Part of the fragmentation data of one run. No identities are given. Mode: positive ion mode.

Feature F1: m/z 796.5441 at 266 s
>33%	796.5438
8-33%	184.0738, 613.4763, 737.4727, 778.5398
<8%	613.5217, 736.2660, 738.4926

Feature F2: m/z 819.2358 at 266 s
>33%	819.2279
8-33%	59.0635
<8%	184.0699, 184.0808, 195.0358, 341.0255, 355.0648, 718.4778, 733.3738

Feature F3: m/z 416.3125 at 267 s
>33%	343.2289, 399.2440, 416.3136
8-33%	107.0522, 135.0786, 184.0805, 191.1405, 193.1226, 249.1785, 287.1648, 327.9620, 356.0593, 356.2378
<8%	199.0654

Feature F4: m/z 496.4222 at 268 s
>33%	283.1754, 479.3959, 496.4206
8-33%	89.0624, 133.0863, 177.1138, 184.0731, 376.3001, 414.2794, 419.3586, 436.3091
<8%	239.1472, 461.3567, 479.0537

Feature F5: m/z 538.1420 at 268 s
>33%	207.0323, 223.0639, 281.0514, 521.1177
8-33%	225.0428, 297.0831, 299.0620, 503.1067, 538.1442
<8%	191.0011, 209.0115, 265.0206, 326.9635, 415.0348

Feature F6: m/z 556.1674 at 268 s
>33%	223.0674, 225.0488, 281.0490, 355.0710, 371.1029, 556.1682
8-33%	73.0465, 207.0350, 225.0628, 266.9991, 297.0775, 357.0709, 373.1147, 523.0316

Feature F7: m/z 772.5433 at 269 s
>33%	661.0469, 772.5363
8-33%	184.0742, 197.0777, 677.0770
<8%	135.0629, 215.0892, 525.0148, 599.0281, 649.0339, 665.0786, 737.1224, 737.1810, 755.1221

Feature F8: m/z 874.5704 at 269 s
>33%	874.5637
8-33%	812.5178, 816.5608
<8%	59.0638, 184.0719, 534.9718, 611.0330, 623.0312, 678.4415, 761.1472, 812.4548, 812.5452, 856.5801, 857.5128

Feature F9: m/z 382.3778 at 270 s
>33%	59.0628, 324.3252, 382.3771
8-33%	195.0424, 219.9741
<8%	149.0278, 322.0029, 347.1958, 347.2195, 365.1881, 365.3000

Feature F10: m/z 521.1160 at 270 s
>33%	207.0286, 223.0644, 281.0517, 299.0609
8-33%	195.0394, 225.0433
<8%	59.0624, 225.0285, 265.0251, 386.8564

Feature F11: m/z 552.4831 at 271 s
>33%	429.3806, 535.4562, 552.4760
8-33%	165.0853, 214.8963, 511.1867, 535.3494, 535.4439
<8%	89.0587, 133.0858, 159.0776, 198.1273, 214.9967, 455.1308

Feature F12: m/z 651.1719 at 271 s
>33%	135.0618, 198.0828, 313.3295, 338.3481, 416.2474, 478.0536, 540.0687, 556.1049, 651.1763
8-33%	136.0651, 184.0724, 197.0758, 312.3227, 477.0532

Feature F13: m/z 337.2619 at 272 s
>33%	216.9712, 234.9584, 279.0961
8-33%	59.0636, 143.1145, 201.0413, 216.9474, 216.9596, 277.0272, 321.3094
<8%	98.9772, 128.9558

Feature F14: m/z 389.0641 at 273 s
>33%	116.9676, 195.0362
8-33%	371.0547
<8%	134.9794, 152.9912, 389.0607

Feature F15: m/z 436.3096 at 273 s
>33%	376.2896, 436.3083
8-33%	394.2976
<8%	98.9758, 153.0518, 154.0596, 221.1500, 296.1946, 372.2530, 374.2677, 376.3271, 390.2688, 392.2850, 412.3241

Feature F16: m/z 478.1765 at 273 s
>33%	281.0504, 297.0857, 355.0674, 371.1007
8-33%	207.0349, 221.0832, 223.0619, 225.0419, 265.0191, 267.0006, 299.0639, 478.1722
<8%	73.0476, 285.0118

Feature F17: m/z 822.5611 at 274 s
>33%	804.5497, 822.5595
8-33%	184.0729
<8%	639.4873, 763.4797, 787.5010

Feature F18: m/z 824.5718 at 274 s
>33%	806.5630, 824.5735
8-33%	184.0734
<8%	427.0151, 487.0347, 764.3381, 803.9846

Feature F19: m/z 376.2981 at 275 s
>33%	376.2928
8-33%	315.9842, 374.2660
<8%	83.0852, 109.0998, 256.9630, 274.9593, 341.2248, 341.3069, 359.2829, 374.2895

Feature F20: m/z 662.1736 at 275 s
>33%	400.9845, 489.0527
8-33%	477.0476, 551.0713, 555.0960, 662.1707
<8%	135.0624, 326.9668, 384.9521, 418.9899, 462.9964, 507.0769, 539.0583, 567.0952

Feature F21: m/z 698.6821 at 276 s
>33%	360.3229, 361.3269
<8%	360.1817

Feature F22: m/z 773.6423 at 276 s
>33%	436.3058, 773.6385
8-33%	184.0746
<8%	360.3226, 365.2691, 376.2899, 376.3122, 394.2996, 419.3203, 434.9094, 435.3483, 436.3496, 454.3159, 711.2575

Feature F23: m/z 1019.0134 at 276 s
>33%	344.3504, 681.6827
8-33%	1019.0183
<8%	343.3461, 621.4224, 680.3545, 680.6858, 681.3726, 956.7260

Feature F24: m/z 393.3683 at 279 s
>33%	109.1026, 393.3725
8-33%	67.0573, 149.0237, 150.0272
<8%	81.0720, 151.0290, 167.0350, 195.0365, 244.9296, 267.2706, 272.9478, 286.9806, 332.9611

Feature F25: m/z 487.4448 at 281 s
>33%	59.0631, 487.4460
8-33%	270.2428, 414.2759, 427.2446
<8%	69.0462, 173.1342, 278.9856, 324.9124, 342.9174, 349.2574, 367.2847, 427.0115, 469.3590

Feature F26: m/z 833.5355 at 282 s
>33%	417.1586
8-33%	833.5370
<8%	219.1739, 279.1115, 335.1767, 361.0992, 592.2632, 648.3243, 704.3889

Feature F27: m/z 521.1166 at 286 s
>33%	223.0620, 281.0514, 299.0623
8-33%	207.0310, 225.0415, 326.9667, 400.9862, 503.0960, 503.1149, 521.1088
<8%	149.0402, 221.0830, 400.9973, 415.0367

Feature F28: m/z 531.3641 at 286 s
>33%	59.0649, 237.0808, 293.1007, 531.3571

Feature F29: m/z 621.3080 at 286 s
>33%	509.1836, 565.2460, 621.3071
8-33%	223.0524, 271.2061, 279.1151, 335.1773, 453.1217
<8%	215.1434, 241.0631, 243.1745, 297.1248, 397.0600, 433.1535

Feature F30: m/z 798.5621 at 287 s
>33%	780.5507, 798.5567
8-33%	184.0739
<8%	621.3098, 738.2692

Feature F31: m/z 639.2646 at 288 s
>33%	566.2482, 622.3094
8-33%	279.1145, 335.1772, 336.1809, 453.1215, 454.1255, 509.1832, 510.1860, 565.2458, 621.3065
<8%	223.0521, 272.2092, 280.1180

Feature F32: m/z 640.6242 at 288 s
>33%	511.1894, 567.2519, 623.3129
8-33%	454.1252, 455.1278, 510.1869, 566.2499
<8%	223.0522, 279.1147, 280.1179, 336.1806, 337.1839, 509.1831, 622.3121

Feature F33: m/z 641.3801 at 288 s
>33%	624.3171
8-33%	511.1898, 512.1928, 568.2545, 623.3146
<8%	280.1179, 281.1208, 336.1810, 337.1850, 454.1260, 455.1287, 456.1295, 510.1878, 567.2523

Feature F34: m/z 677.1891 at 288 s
>33%	617.1730
8-33%	616.1623, 616.1967
<8%	184.0712, 184.0827, 558.1627

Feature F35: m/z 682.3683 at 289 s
>33%	622.3115
8-33%	509.1852, 510.1868, 566.2473, 621.3089, 682.3680
<8%	223.0513, 271.2039, 279.1128, 335.1762, 336.1803, 453.1235, 454.1232, 565.2446

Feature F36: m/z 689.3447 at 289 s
>33%	689.3439
8-33%	69.0468, 629.3173, 647.3288
<8%	221.0767, 416.0370, 510.1898, 616.1599, 621.3083, 628.3477, 645.3161, 646.3465, 654.1190, 687.1263

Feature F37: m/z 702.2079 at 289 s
>33%	341.0181, 355.0702, 371.1013, 429.0884, 445.1196, 702.2106
8-33%	223.0640, 266.9996, 281.0516, 297.0826, 359.0292, 667.1740
<8%	299.0620, 519.1371

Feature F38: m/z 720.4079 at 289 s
>33%	720.4119
8-33%	100.1130, 184.0726, 621.3088
<8%	185.0800, 281.0458, 285.0138, 341.0178, 355.0702, 359.0255, 429.0883, 678.1401, 689.9165, 696.2737

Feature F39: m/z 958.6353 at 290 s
>33%	338.3417, 621.3079, 958.6309
8-33%	565.2438
<8%	335.1763, 453.1153, 509.1834

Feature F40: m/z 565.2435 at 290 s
>33%	509.1825, 565.2443
8-33%	223.0513, 279.1134, 453.1201
<8%	159.0800, 205.0409, 215.1421, 241.0604, 271.2046, 297.1226, 335.1756, 371.0522, 397.0599

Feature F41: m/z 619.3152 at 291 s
>33%	304.9030, 619.3080
8-33%	184.0745, 335.1780, 337.1536

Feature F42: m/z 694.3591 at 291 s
>33%	621.3057
8-33%	509.1815, 565.2386, 579.5297, 694.3561
<8%	74.0986, 215.1407, 223.0500, 271.2053, 279.1136, 335.1771, 377.0847, 453.1250, 579.5609

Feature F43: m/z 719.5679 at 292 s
>33%	184.0728, 719.5621
8-33%	465.3419
<8%	125.0013, 447.3316, 451.1474, 463.3228, 659.2499, 677.2745, 689.4176, 701.5551

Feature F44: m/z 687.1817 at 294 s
>33%	184.0730, 627.3152, 645.3262, 646.2927
8-33%	283.0542, 341.0212, 355.0637, 371.1026, 373.1055, 430.0948, 431.0931, 447.1138
<8%	627.3561, 645.2780

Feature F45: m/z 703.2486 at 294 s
>33%	341.0182, 342.0188, 355.0709, 356.0720, 371.1017, 372.1024, 429.0884, 430.0895, 445.1200, 446.1209, 668.1741
8-33%	223.0640, 281.0521, 282.0526

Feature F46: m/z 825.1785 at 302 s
>33%	184.0732, 806.5660, 807.5723, 825.1827
8-33%	59.0633
<8%	124.9991, 630.9984, 631.1722, 641.5025, 712.1168, 765.5016

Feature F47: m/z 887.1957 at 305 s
>33%	887.1951
8-33%	59.0632, 697.5232
<8%	100.1123, 535.9686, 638.4407, 639.4558, 721.0167, 727.5057, 824.9601, 827.4448, 852.1221

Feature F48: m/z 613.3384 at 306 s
>33%	195.0353, 356.0700
8-33%	116.9684, 223.0627, 224.0650, 281.0522, 282.0508, 297.0840, 298.0869, 299.0634, 355.0691, 372.1042, 613.3457
<8%	596.1447

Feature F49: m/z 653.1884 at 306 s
>33%	458.4095, 571.3621, 608.4645, 616.1720, 630.4524, 653.1904
8-33%	59.0642, 184.0703, 257.9734, 432.0827, 635.5394, 636.3046, 636.3865, 638.4442

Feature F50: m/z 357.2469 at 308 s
>33%	357.2513
8-33%	118.9218, 136.9298, 162.9458, 180.9579, 217.0113, 236.2387, 264.2732, 348.2432
<8%	57.0764, 104.1101, 222.0201, 240.0253, 254.9840

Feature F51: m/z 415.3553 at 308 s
>33%	151.0753, 341.3049, 415.3558
8-33%	177.0948, 191.1073, 250.9850, 341.0160, 364.7350
<8%	85.0661, 163.0681, 205.1216, 221.1015, 294.9548, 355.0764

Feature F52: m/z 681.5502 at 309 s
>33%	681.5490
8-33%	498.4854, 622.4758
<8%	59.0627, 468.4757, 474.4647, 492.4759, 498.5500, 500.3857, 509.1906, 565.2460, 621.3047, 621.3273, 639.3313

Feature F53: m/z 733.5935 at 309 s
>33%	675.5419
8-33%	184.0733, 733.5931
<8%	282.2806, 716.5211

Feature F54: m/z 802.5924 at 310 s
>33%	784.5812, 802.5889
8-33%	184.0732
<8%	608.4659, 697.5211

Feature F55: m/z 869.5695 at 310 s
>33%	675.5396
8-33%	184.0733, 869.5657
<8%	617.1706, 657.5212, 675.4386, 697.5300, 749.4846, 809.4849, 811.1757, 811.2203, 811.5820, 838.5101

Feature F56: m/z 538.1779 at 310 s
>33%	281.0511, 355.0691, 538.1849
8-33%	207.0331, 223.0640, 266.9987, 297.0851, 299.0597, 341.0178, 371.1057, 429.0873
<8%	209.0470, 221.0868, 357.0778

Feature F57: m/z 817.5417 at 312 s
>33%	688.3897, 817.5460
8-33%	219.1747, 576.2697, 632.3315, 744.4553, 800.5189
<8%	163.1119, 179.1073, 364.1853, 470.2280, 526.2907, 582.3527, 670.3887

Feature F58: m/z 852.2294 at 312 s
>33%	355.0684, 852.2279
8-33%	281.0520, 371.1008, 429.0876, 445.1219, 833.5808, 834.5941
<8%	184.0731, 223.0632, 341.0193, 492.4736, 616.1725, 816.5811

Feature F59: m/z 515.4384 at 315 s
>33%	59.0633, 515.4422
<8%	113.1001, 171.1491, 195.0383, 237.0821, 238.9971, 334.9215, 374.9343, 454.9796, 455.0182, 455.2967, 455.3283, 457.1152

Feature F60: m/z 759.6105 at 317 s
>33%	701.5560
8-33%	184.0739, 759.6095
<8%	683.5449

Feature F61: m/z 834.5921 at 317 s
>33%	816.5892, 834.5884
8-33%	184.0740, 492.4772, 776.5749
<8%	236.2367, 264.2704, 474.4634, 723.5341, 775.4940, 776.5008, 776.5250, 804.5244, 817.5117

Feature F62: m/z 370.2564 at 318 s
>33%	162.9473, 361.2532, 370.2563
8-33%	262.2541
<8%	55.0596, 118.9221, 136.9277, 180.9583, 184.0782, 240.0337, 264.2721, 266.1522, 335.1772, 353.3433

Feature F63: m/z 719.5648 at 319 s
>33%	184.0732, 719.5675
8-33%	219.1736, 702.4445
<8%	124.9952, 203.1449, 496.2778, 646.3806, 661.5115, 683.5451, 702.5019, 717.1636

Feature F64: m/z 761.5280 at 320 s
>33%	703.5624, 761.5267
8-33%	184.0729, 702.5579, 723.5384
<8%	185.0765, 186.0787, 219.1733, 540.4542, 664.4669, 701.9778, 731.5211, 743.5311, 744.4542

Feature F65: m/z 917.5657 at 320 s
>33%	723.5361
8-33%	664.4675, 917.5583
<8%	540.4637, 857.5178, 897.4660

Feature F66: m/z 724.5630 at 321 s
>33%	541.4767, 665.4684
8-33%	540.4736, 664.4644
<8%	146.9817, 400.9822, 462.9993, 539.0667, 551.0706, 683.2319

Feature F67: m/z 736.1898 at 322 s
>33%	475.0031, 551.0700, 563.0725, 736.1932
8-33%	400.9858, 629.1147
<8%	135.0621, 147.0650, 281.0497, 341.0182, 343.0669, 403.0327, 462.9969, 618.1747

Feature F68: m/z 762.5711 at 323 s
>33%	704.5184
8-33%	184.0732, 219.1743, 355.0700, 429.0881, 762.5714
<8%	220.1774, 281.0513, 371.0999, 503.1061, 633.3301, 689.3997, 727.1418, 745.4589

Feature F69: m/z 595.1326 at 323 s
>33%	281.0507, 355.0685
8-33%	223.0577, 297.0843, 299.0595
<8%	59.0619, 73.0485, 266.9967, 595.1343

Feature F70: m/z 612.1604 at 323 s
>33%	223.0638, 281.0513, 297.0828, 355.0697, 612.1622
8-33%	207.0320, 299.0614, 373.0801, 595.1342
<8%	225.0426, 265.0195, 266.9994, 285.0103, 371.1004

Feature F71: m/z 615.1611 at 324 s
>33%	281.0518, 282.0524, 283.0497, 299.0792, 356.0699, 357.0689, 358.0677, 598.1346, 615.1583
8-33%	284.0489, 297.0822, 298.0830, 300.0721, 355.0706

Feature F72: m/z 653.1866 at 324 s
>33%	59.0630, 653.1901
8-33%	585.1821
<8%	543.4800, 569.1446, 616.1884, 651.0620, 651.0803

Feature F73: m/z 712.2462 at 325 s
>33%	677.2102, 712.2454
8-33%	281.0515, 415.0377, 503.1042, 661.1818, 695.2176
<8%	59.0633, 299.0590, 326.9634, 341.0181, 528.4683, 652.4543, 679.1818

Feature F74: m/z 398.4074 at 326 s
>33%	59.0628, 340.3563
<8%	339.2735

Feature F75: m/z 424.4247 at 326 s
>33%	59.0632, 424.4220
8-33%	364.2553
<8%	89.0589, 149.0193, 162.9418, 177.1131, 239.1477, 240.0396, 250.2573, 355.2572, 407.2559, 407.3377

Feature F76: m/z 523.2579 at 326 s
>33%	159.0815, 523.2608
8-33%	131.0858
<8%	107.0492, 117.0694, 131.0530, 141.0695, 144.0530, 159.0213, 195.0286, 215.0835, 253.1169, 296.2981, 333.0273

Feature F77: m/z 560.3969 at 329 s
>33%	195.0345
8-33%	116.9681, 417.1590, 441.9934, 525.3922, 543.1732
<8%	355.1024, 418.1526, 418.2017, 500.0519

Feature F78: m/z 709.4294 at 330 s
>33%	709.4302
<8%	59.0624, 250.2505, 455.8197, 456.2878, 488.4847, 489.4861, 506.4872, 507.4955, 668.4154, 668.4573, 669.4366, 679.4986, 692.4930

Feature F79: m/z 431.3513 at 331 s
>33%	195.0364, 237.0829
8-33%	116.9682, 134.9770, 165.0928, 166.0945, 167.0706, 403.3499
<8%	151.0719, 152.9876, 161.0689, 163.1080, 184.0736, 221.1175

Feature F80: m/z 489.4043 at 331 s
>33%	489.4023
8-33%	59.0638, 195.0382, 237.0835, 400.9836
<8%	116.9741, 195.0517, 303.9856, 444.1441, 468.7520

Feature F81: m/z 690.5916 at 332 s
>33%	184.0739
8-33%	185.0764
<8%	86.0983, 125.0001, 672.5499, 688.3480

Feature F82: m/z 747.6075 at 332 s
>33%	184.0735, 689.5574, 747.6006

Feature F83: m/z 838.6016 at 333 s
>33%	780.5489
8-33%	184.0736, 838.6094
<8%	431.0835, 570.4472, 753.5159, 808.5232, 820.6260

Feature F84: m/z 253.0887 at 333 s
>33%	59.0631, 116.9689, 195.0362
8-33%	253.0895
<8%	88.9379, 114.9539, 134.9789, 152.9882, 159.0174

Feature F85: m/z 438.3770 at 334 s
>33%	133.0879, 239.1495, 421.3412, 421.3600, 438.3762
8-33%	89.0616, 149.0232, 195.0388, 257.9669
<8%	195.1127

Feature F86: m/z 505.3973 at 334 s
>33%	59.0622, 281.0508, 417.0381, 505.3973
8-33%	282.0517, 283.0459, 283.0605, 328.9543, 416.0399
<8%	73.0607, 147.0679, 415.0201, 470.3608

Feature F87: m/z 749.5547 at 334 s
>33%	749.5529
8-33%	566.4902, 690.4814
<8%	146.9817, 184.0745, 185.0761, 450.2982, 502.3192, 547.4583, 691.5710, 747.1754

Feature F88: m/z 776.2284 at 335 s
>33%	281.0513, 341.0179, 355.0695, 371.1008, 429.0883, 445.1197, 503.1067, 741.1928, 776.2283
8-33%	223.0641, 266.9997, 297.0831, 299.0616, 519.1389

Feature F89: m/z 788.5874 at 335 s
>33%	730.5366
8-33%	184.0736, 788.5914
<8%	599.5043

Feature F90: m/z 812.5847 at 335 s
>33%	754.5341
8-33%	184.0725, 812.5920
<8%	618.2032, 627.5251, 752.5076, 794.5889, 794.6249

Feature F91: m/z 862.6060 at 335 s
>33%	804.5500
8-33%	184.0733, 862.6036
<8%	520.5027, 602.5178, 689.0361, 803.5353, 818.5046, 831.5311, 844.6133

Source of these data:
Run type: pooled QC
Method: positive ion mode
Title: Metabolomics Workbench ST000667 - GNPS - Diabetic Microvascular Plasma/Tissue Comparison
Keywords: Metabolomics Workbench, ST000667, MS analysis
